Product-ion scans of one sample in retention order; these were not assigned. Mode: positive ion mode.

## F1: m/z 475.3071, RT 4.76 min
over 30%	475.3066, 473.3449
up to 10%	472.3026, 177.1099, 133.0837, 89.0553

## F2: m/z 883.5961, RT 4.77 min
over 30%	883.5952
up to 10%	881.6470, 881.5753, 880.6407, 879.6444

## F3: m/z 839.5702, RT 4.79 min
over 30%	839.5693
up to 10%	835.6233

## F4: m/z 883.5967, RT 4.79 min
over 30%	883.5961
up to 10%	880.6490, 879.6377, 133.0833

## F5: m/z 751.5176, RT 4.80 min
over 30%	751.5177

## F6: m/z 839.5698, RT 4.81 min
over 30%	839.5698
up to 10%	836.6191, 835.6172

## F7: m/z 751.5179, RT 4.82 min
over 30%	751.5172

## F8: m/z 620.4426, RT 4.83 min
over 30%	620.4429
up to 10%	558.0164, 540.0051

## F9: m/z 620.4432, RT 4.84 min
over 30%	620.4424
up to 10%	540.0063

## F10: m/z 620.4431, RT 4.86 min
over 30%	620.4425
up to 10%	540.0050

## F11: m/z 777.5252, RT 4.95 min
over 30%	445.2323, 355.2825
10 to 30%	446.2390, 356.2852
up to 10%	775.4936, 447.2328, 357.2835, 89.0570

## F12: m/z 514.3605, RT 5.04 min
over 30%	511.3283, 505.3354, 447.2914, 389.2538, 244.1662, 186.1216, 175.1319, 157.1023, 117.0866, 81.0271
10 to 30%	514.3629, 512.3437, 511.8325, 506.3385, 487.3245, 448.2976, 371.2416, 355.2895, 332.2122, 331.2174, 313.1991, 291.2167, 233.1770, 215.1435, 133.0859, 118.0938, 99.0764, 87.0393

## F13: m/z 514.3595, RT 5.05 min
over 30%	511.8422, 511.3381, 505.3385, 447.2908, 389.2514, 244.1652, 233.1732, 215.1437, 186.1225, 175.1332, 157.1007, 117.0881
10 to 30%	512.3461, 506.3419, 429.2775, 390.2549, 371.2359, 331.2138, 313.1930, 302.2065, 133.0837, 115.0734, 99.0739, 81.0656, 81.0269
up to 10%	503.3178, 332.2171, 187.1287

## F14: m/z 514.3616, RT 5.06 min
over 30%	511.3351, 447.2855, 389.2515, 313.2013, 186.1223, 157.0998, 117.0865, 81.0256
10 to 30%	514.3587, 512.3418, 511.8349, 505.3307, 503.3120, 495.3538, 457.3395, 445.2776, 390.2533, 387.2389, 371.2339, 332.2099, 331.2065, 303.1920, 273.1887, 233.1778, 215.1441, 197.1093, 157.1228, 125.0937

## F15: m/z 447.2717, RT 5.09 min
over 30%	447.2784, 445.2908, 444.3389
10 to 30%	445.3393, 445.2312
up to 10%	432.3266, 431.6807, 429.3556, 428.3558, 427.3318, 413.3410, 409.3470, 401.8452, 401.3005, 351.2224, 323.6581, 319.2296, 317.2133, 299.0994, 255.2377, 251.2345, 236.0462, 222.2035, 199.1489, 173.1327, 153.0873, 147.1153, 133.0847

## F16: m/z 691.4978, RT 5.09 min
over 30%	691.4925
up to 10%	689.8924, 689.4417, 688.5140, 688.4629, 634.8910, 611.4487, 561.3414, 538.3212, 530.4065, 506.9543, 452.2708, 451.2722, 451.2377, 415.2888, 415.2378, 397.3446, 393.1668, 337.1024, 289.1711, 285.1865, 263.2452, 261.1127, 241.1924, 209.1501, 184.0669, 166.0900, 155.1062

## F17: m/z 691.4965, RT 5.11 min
over 30%	691.4955
10 to 30%	689.4711, 451.2659
up to 10%	689.7704, 689.4214, 688.9217, 688.4688, 687.4773, 631.4130, 560.3127, 547.3417, 507.3096, 452.2711, 439.3163, 423.3621, 402.2761, 377.2266, 371.2291, 365.1346, 350.2166, 337.1100, 294.1824, 261.1070, 249.1791, 232.1272, 221.2299, 193.1657, 184.0718

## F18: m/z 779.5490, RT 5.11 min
over 30%	779.5475
up to 10%	777.9866, 777.4914, 777.4524, 777.4099, 777.3649, 776.5995, 776.5129, 775.6031, 775.5089, 775.4572, 622.3679, 494.4738, 464.3008, 452.2787, 451.2641, 433.3508, 414.4015, 380.7105, 355.2829, 354.2785, 353.2610, 289.1656, 239.1505, 239.1235, 184.0724, 157.0453, 100.0695

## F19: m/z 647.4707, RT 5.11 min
over 30%	647.4688, 337.1043
10 to 30%	645.4488
up to 10%	645.5009, 645.4170, 644.4402, 644.3828, 629.4739, 557.3366, 507.3757, 492.4194, 473.3206, 457.3331, 416.2599, 338.1077, 319.2707, 306.1613, 305.1466, 267.1721, 229.1074, 223.1354, 221.1258, 218.1076, 217.1048, 153.0599, 149.0887, 133.0860, 125.0841

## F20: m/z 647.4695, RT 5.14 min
over 30%	647.4705
10 to 30%	337.1063
up to 10%	645.4546, 645.4214, 644.5141, 644.4417, 642.6406, 601.4246, 592.3735, 575.7713, 466.4248, 465.3822, 464.7807, 459.3517, 421.3429, 403.3337, 357.2507, 339.1172, 338.1154, 336.9969, 273.1888, 255.1804, 195.1701, 163.0721, 159.0970, 144.0778, 118.0882, 88.0435

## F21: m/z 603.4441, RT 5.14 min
over 30%	603.4429
up to 10%	601.4205, 601.3461, 600.9930, 600.9423, 600.4182, 600.3397, 584.4276, 570.8787, 519.2218, 462.3318, 419.8875, 403.2215, 391.1748, 389.2274, 368.2608, 366.1284, 365.1403, 337.1072, 293.1704, 273.1692, 185.0794, 172.1255, 165.0884, 135.1135, 133.0883, 117.0760, 103.0727

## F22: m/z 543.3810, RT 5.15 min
over 30%	447.2915, 389.2524, 244.1662, 215.1439, 186.1223, 175.1314, 157.0991, 117.0880, 81.0272
10 to 30%	543.3789, 541.4210, 541.3662, 540.4482, 540.3889, 506.3410, 505.3350, 503.3262, 487.3241, 429.2846, 337.1097, 331.2126, 313.1972, 291.2193, 273.1869, 233.1732, 149.0573, 99.0757, 99.0402

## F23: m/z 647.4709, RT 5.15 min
over 30%	647.4686
10 to 30%	337.1060
up to 10%	645.4413, 645.3838, 645.2903, 644.4462, 644.3945, 643.4380, 613.4282, 553.4181, 481.3239, 470.3260, 464.4251, 459.3950, 457.3792, 439.3615, 339.1127, 338.1050, 317.1789, 262.1136, 248.1643, 223.1409, 213.1184, 203.1786, 177.1546, 149.0574, 147.1184, 134.0937

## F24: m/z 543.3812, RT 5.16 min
over 30%	505.3327, 447.2961, 389.2519, 244.1638, 215.1452, 186.1239, 157.1018, 117.0871, 81.0271
10 to 30%	541.3664, 506.3357, 503.3156, 448.2946, 331.2127, 273.1873, 233.1745, 206.1381, 197.1165, 177.1151, 175.1306, 99.0745
up to 10%	541.3215, 313.1985, 309.2325, 302.7100, 302.2052, 291.2148, 115.0744

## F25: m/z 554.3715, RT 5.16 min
over 30%	554.3721
up to 10%	552.3806, 552.3472, 551.8676, 551.6306, 551.4163, 551.3563, 551.2972, 550.6349, 537.4258, 509.4124, 502.2607, 448.2932, 447.2885, 327.2130, 314.1389, 265.1604, 256.1584, 244.1520, 215.1529, 186.1150, 177.1100, 173.0940, 155.1705, 133.0814, 117.0898, 113.0571, 90.0596

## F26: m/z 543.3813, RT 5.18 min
over 30%	447.2952, 389.2518, 215.1453, 186.1228, 157.1024, 117.0877
10 to 30%	543.3812, 541.3691, 506.3392, 505.3410, 331.2087, 291.2162, 273.1840, 244.1646, 233.1712, 206.1389, 175.1330, 115.0708, 99.0765, 81.0277
up to 10%	541.3156, 507.3429, 503.3199, 387.2400, 371.2444, 332.2271, 309.2284, 216.1455

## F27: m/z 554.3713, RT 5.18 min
over 30%	554.3713
up to 10%	552.3867, 552.3186, 551.9832, 551.6334, 551.3799, 551.2673, 538.4380, 537.4407, 535.3680, 481.2927, 447.2896, 389.2520, 351.2909, 344.3123, 327.2004, 283.1514, 215.1643, 186.1197, 181.0849, 177.1137, 133.0849, 103.0730, 91.0484, 81.0265

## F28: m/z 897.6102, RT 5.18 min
over 30%	897.6118
up to 10%	896.0275, 895.5471, 894.6781, 894.5948, 894.5411, 893.6612, 893.6193, 893.5648, 703.5322, 583.2948, 581.2834, 532.3681, 490.7505, 487.2287, 485.3296, 389.0243, 311.2914, 307.2642, 291.2195, 291.1575, 264.1497, 263.1687, 229.1263, 226.8471, 215.1442, 189.1247, 117.0876

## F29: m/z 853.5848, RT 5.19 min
over 30%	853.5843
up to 10%	851.5677, 851.4993, 850.6260, 850.5258, 849.6055, 507.3327, 495.2525, 393.2182, 175.1254, 89.0568

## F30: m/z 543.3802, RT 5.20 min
over 30%	541.3715, 447.2919, 389.2524, 186.1216, 175.1320, 117.0876
10 to 30%	543.3781, 540.4503, 507.3445, 505.3318, 448.2930, 445.2818, 313.2006, 291.2217, 244.1679, 215.1440, 157.1166, 157.1026, 81.0285
up to 10%	541.2919, 540.3655, 359.2026, 347.2534, 331.2183, 235.1702, 233.1754, 204.1611, 118.0926

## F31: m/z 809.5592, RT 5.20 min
over 30%	809.5591
up to 10%	807.5293, 806.6057, 806.4709, 805.6055, 805.4849, 496.2632, 495.2546, 338.1107, 184.0729, 89.0560

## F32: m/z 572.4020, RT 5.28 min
over 30%	569.4061, 447.2912, 389.2515, 273.1888, 244.1672, 233.1759, 215.1449, 186.1221, 175.1307, 157.1019, 117.0886, 81.0267
10 to 30%	572.4031, 570.4082, 569.3657, 563.3780, 561.3602, 506.3382, 505.3342, 448.2869, 371.2471, 331.2254, 313.2045, 302.2166, 197.1133, 177.1201, 118.0926, 99.0737

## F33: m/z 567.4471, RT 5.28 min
over 30%	567.4550, 565.5801, 565.3635, 564.3762, 563.3806, 447.2911, 371.2301, 186.1224, 177.1112, 133.0831, 99.1142, 89.0548
10 to 30%	565.9109, 564.4166, 564.2931, 526.3994, 523.4194, 343.0633, 329.3026, 327.2098, 323.2241, 310.3091, 285.2733, 244.1748, 241.2517, 237.1022, 117.0884, 113.0261

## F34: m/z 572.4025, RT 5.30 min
over 30%	570.4046, 569.3977, 505.3313, 447.2941, 389.2511, 273.1869, 233.1772, 215.1439, 186.1220, 175.1330, 157.1001, 117.0876
10 to 30%	563.3786, 331.2059, 313.1957, 291.2186, 255.1616, 244.1647, 206.1403, 108.0821, 101.0916, 99.0764, 99.0395, 81.0273
up to 10%	506.3323, 448.2860, 445.2777, 302.7103

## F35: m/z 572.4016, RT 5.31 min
over 30%	570.4071, 569.3992, 563.3783, 505.3344, 447.2918, 389.2506, 244.1648, 215.1424, 186.1226, 175.1333, 157.1031, 117.0894, 81.0257
10 to 30%	561.3721, 545.3626, 448.2997, 445.2689, 429.2904, 390.2582, 331.2100, 313.1997, 291.2181, 273.1858, 233.1711, 177.1144, 115.0738, 101.0946, 99.0763

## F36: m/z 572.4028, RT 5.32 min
over 30%	570.4033, 569.4005, 505.3357, 215.1440, 186.1216, 117.0883, 81.0276
10 to 30%	569.3505, 563.3766, 503.3098, 447.2882, 395.3657, 393.3489, 389.2504, 337.1031, 331.2094, 273.1904, 255.1561, 244.1644, 233.1772, 175.1320, 157.1046, 101.0919, 99.0776
up to 10%	448.3054, 302.2073, 235.1595, 77.0535

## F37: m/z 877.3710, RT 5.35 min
over 30%	877.3695
10 to 30%	875.5844, 873.6060
up to 10%	875.6777, 874.5895, 874.5290, 874.4825, 874.4077, 873.9551, 873.5573, 873.0333, 565.3821, 561.3358, 559.3024, 509.3160, 457.3499, 453.2610, 437.3464, 423.3087, 413.3861, 400.3481, 364.2155, 356.0719, 337.2364, 311.2172, 283.2607, 239.1561, 153.0912

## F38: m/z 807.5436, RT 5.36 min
over 30%	807.5420
up to 10%	805.9633, 805.5497, 805.0022, 804.5171, 804.4645, 803.9589, 803.5388, 803.4799, 789.5526, 770.4132, 495.3447, 495.2775, 459.2901, 439.3713, 407.1694, 365.1324, 355.0665, 337.1051, 319.1167, 306.1597, 292.2358, 288.2057, 285.0107, 247.0219, 195.8087, 179.1448, 117.0890

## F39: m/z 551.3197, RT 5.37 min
over 30%	551.3214
up to 10%	549.6479, 549.3788, 549.3121, 548.3971, 533.4383, 525.2888, 519.1509, 495.2511, 479.2542, 478.2490, 477.2483, 452.2740, 451.2712, 419.2059, 391.3185, 339.2913, 279.1387, 267.1563, 241.2074, 196.0695, 193.1498, 191.1049, 181.0840, 157.1199, 138.0660, 133.0865, 97.0988

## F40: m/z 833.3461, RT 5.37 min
over 30%	833.3428
10 to 30%	831.5203, 831.4727, 829.5377, 284.2718
up to 10%	830.5920, 830.5388, 830.4875, 829.5978, 829.5013, 652.5919, 524.3035, 522.3403, 517.2755, 515.3340, 493.1431, 487.3161, 483.3071, 443.3106, 421.9500, 365.2227, 357.0704, 312.2103, 259.9189, 188.1505, 156.9911, 133.0864, 99.0790

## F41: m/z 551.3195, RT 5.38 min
over 30%	551.3198
up to 10%	549.3796, 549.3014, 548.3945, 532.2247, 531.2591, 509.3232, 495.2564, 478.2606, 477.2434, 457.3665, 452.2752, 451.2632, 450.2869, 450.2519, 449.2704, 436.2659, 421.1835, 277.2217, 209.1171, 187.2086, 187.1049, 166.0861, 163.1425, 127.0824, 105.0650, 89.0548

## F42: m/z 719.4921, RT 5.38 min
over 30%	719.4908
up to 10%	717.4946, 716.9648, 716.5005, 716.4536, 716.0834, 715.4527, 715.3991, 496.3435, 474.3692, 409.2627, 409.2303, 389.2520, 369.2644, 355.0676, 337.1003, 326.2723, 312.2186, 311.2903, 311.1936, 297.2644, 284.2632, 197.1184, 157.1071, 152.1030, 146.0934, 127.1115, 108.0802

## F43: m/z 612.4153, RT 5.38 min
over 30%	612.4157
10 to 30%	609.3330
up to 10%	610.7223, 610.5886, 610.3325, 609.8546, 609.4668, 609.4281, 609.3723, 602.4064, 581.4641, 577.4245, 551.3333, 538.3520, 447.2961, 437.3351, 430.3744, 429.3738, 411.3602, 395.3932, 394.3361, 393.3541, 317.1738, 314.1613, 302.7066, 291.2187, 265.1234, 209.0572

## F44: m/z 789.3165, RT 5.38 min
over 30%	789.3209
10 to 30%	787.4973, 337.1038
up to 10%	786.5941, 786.5144, 786.4633, 785.5513, 785.5095, 785.3734, 784.9645, 741.7095, 693.8901, 643.2257, 612.9299, 591.3530, 552.3168, 551.3155, 449.3781, 429.3323, 429.2935, 425.3279, 393.2142, 365.1442, 349.2019, 342.1361, 295.1615, 283.2636, 221.0587

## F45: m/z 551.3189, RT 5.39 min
over 30%	551.3212
10 to 30%	549.3047
up to 10%	549.3721, 549.2244, 548.3771, 537.4041, 512.2061, 495.2987, 495.2595, 493.2477, 477.2505, 451.2651, 450.2550, 449.2524, 399.3491, 391.1798, 387.2893, 384.1978, 351.2086, 331.7492, 327.1920, 298.3449, 267.1224, 227.1661, 191.0184, 139.1460, 133.0830, 109.1112

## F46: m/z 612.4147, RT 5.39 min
over 30%	612.4142
up to 10%	610.8455, 610.4625, 610.4049, 610.3169, 610.2505, 609.4833, 609.4338, 609.3856, 609.3361, 601.9158, 593.4612, 506.3405, 447.2907, 430.3792, 430.3538, 429.3707, 411.3700, 331.7314, 302.2094, 283.2634, 273.1903, 233.1611, 215.1460, 191.1690, 191.1147, 157.1030, 133.0630

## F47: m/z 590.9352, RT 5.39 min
over 30%	233.1732, 204.1521, 175.1314, 166.1250, 157.1206, 137.1050, 117.0873, 108.0826
10 to 30%	589.3774, 588.4388, 588.3678, 587.4180, 483.3605, 429.3784, 309.2242, 292.2140, 291.2186, 262.2001, 195.1447, 146.1043, 118.0995, 115.0735
up to 10%	588.4041, 411.3607, 234.1888, 195.1782, 99.0770, 87.0419

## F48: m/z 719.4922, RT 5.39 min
over 30%	719.4915, 716.4651
10 to 30%	717.4682, 716.9631
up to 10%	717.9537, 716.8829, 716.5510, 715.8885, 715.4641, 678.4762, 672.4478, 631.1813, 511.3784, 464.2848, 438.7885, 381.2538, 365.1326, 363.9135, 337.1045, 309.2827, 302.1919, 273.1754, 247.2160, 177.1144, 175.1316, 141.0874, 137.1020, 83.0791

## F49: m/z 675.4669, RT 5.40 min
over 30%	675.4657
10 to 30%	365.1378
up to 10%	673.4909, 672.9596, 672.5206, 672.4628, 672.4327, 658.4534, 637.4412, 560.8337, 443.2472, 396.3505, 383.2482, 366.1424, 365.0764, 359.2147, 355.0706, 338.1093, 337.1033, 293.2074, 275.2414, 261.1118, 251.1645, 243.1900, 189.1234, 163.0674, 149.0587, 133.0795

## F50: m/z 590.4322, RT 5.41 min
over 30%	587.4115, 233.1747, 204.1518, 175.1304, 166.1259, 157.1221, 137.1044, 117.0889, 115.0714, 108.0828
10 to 30%	588.4165, 425.3082, 411.3590, 367.2667, 291.2198, 262.1914, 195.1470, 101.0939, 99.0763
up to 10%	588.4704, 588.3564, 483.3612, 309.2239, 291.7133, 234.1801, 224.1629, 173.1131, 87.0363

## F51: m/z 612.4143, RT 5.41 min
over 30%	612.4140
up to 10%	610.4324, 610.3649, 609.9637, 609.9180, 609.4738, 609.4196, 609.3744, 609.3242, 601.9202, 563.3847, 537.3019, 524.3223, 505.3330, 447.2969, 430.7577, 430.3733, 365.1250, 317.1720, 313.1902, 283.2649, 233.1487, 217.1955, 215.1409, 186.1262, 175.1318, 159.1150, 117.0839

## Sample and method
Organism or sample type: Homo sapiens
Instrument: maXis
Clinical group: healthy
Material: skin
Project: DrugMetabolism
